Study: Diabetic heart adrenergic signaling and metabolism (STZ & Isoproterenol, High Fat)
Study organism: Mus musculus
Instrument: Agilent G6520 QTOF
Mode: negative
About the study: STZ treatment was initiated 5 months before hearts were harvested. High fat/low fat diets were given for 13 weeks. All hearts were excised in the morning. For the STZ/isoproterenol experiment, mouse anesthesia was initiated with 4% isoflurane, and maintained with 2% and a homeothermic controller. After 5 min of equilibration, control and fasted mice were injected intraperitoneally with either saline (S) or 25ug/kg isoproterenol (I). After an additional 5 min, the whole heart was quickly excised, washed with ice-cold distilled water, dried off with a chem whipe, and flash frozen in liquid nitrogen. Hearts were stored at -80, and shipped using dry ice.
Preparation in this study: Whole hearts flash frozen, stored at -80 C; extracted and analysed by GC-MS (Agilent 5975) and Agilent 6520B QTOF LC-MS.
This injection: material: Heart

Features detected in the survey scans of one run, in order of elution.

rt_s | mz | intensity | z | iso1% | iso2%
1584 | 539.289 | 7.0e2 | - | - | -
1585 | 528.273 | 1.1e3 | - | - | -
1585 | 514.272 | 1.1e3 | - | - | -
1585 | 532.297 | 1.0e3 | - | - | -
1585 | 535.282 | 6.8e2 | - | - | -
1586 | 664.332 | 1.5e3 | - | - | -
1586 | 593.333 | 1.1e3 | - | - | -
1586 | 365.892 | 9.9e2 | - | - | -
1586 | 547.307 | 9.1e2 | - | - | -
1586 | 595.305 | 9.1e2 | - | - | -
1586 | 533.290 | 8.3e2 | - | - | -
1586 | 561.305 | 8.1e2 | - | - | -
1586 | 556.308 | 7.4e2 | - | - | -
1587 | 531.285 | 1.4e3 | - | - | -
1587 | 707.371 | 1.4e3 | - | - | -
1587 | 502.271 | 1.3e3 | - | - | -
1587 | 504.294 | 1.3e3 | - | - | -
1587 | 527.277 | 1.2e3 | - | - | -
1587 | 544.282 | 9.8e2 | - | - | -
1587 | 599.328 | 9.3e2 | - | - | -
1587 | 549.279 | 8.8e2 | - | - | -
1587 | 560.298 | 8.3e2 | - | - | -
1587 | 523.275 | 8.1e2 | - | - | -
1587 | 506.278 | 7.8e2 | - | - | -
1588 | 689.370 | 1.5e3 | - | - | -
1588 | 677.362 | 1.5e3 | - | - | -
1588 | 529.288 | 1.5e3 | - | - | -
1588 | 621.344 | 1.3e3 | - | - | -
1588 | 590.328 | 1.3e3 | - | - | -
1588 | 499.276 | 1.3e3 | - | - | -
1588 | 705.365 | 1.3e3 | - | - | -
1588 | 646.348 | 1.2e3 | - | - | -
1588 | 500.268 | 1.2e3 | - | - | -
1588 | 456.186 | 1.0e3 | - | - | -
1588 | 573.307 | 8.3e2 | - | - | -
1589 | 609.354 | 1.5e3 | - | - | -
1589 | 679.362 | 1.4e3 | - | - | -
1589 | 633.365 | 1.4e3 | - | - | -
1589 | 600.317 | 1.4e3 | - | - | -
1589 | 664.346 | 1.4e3 | - | - | -
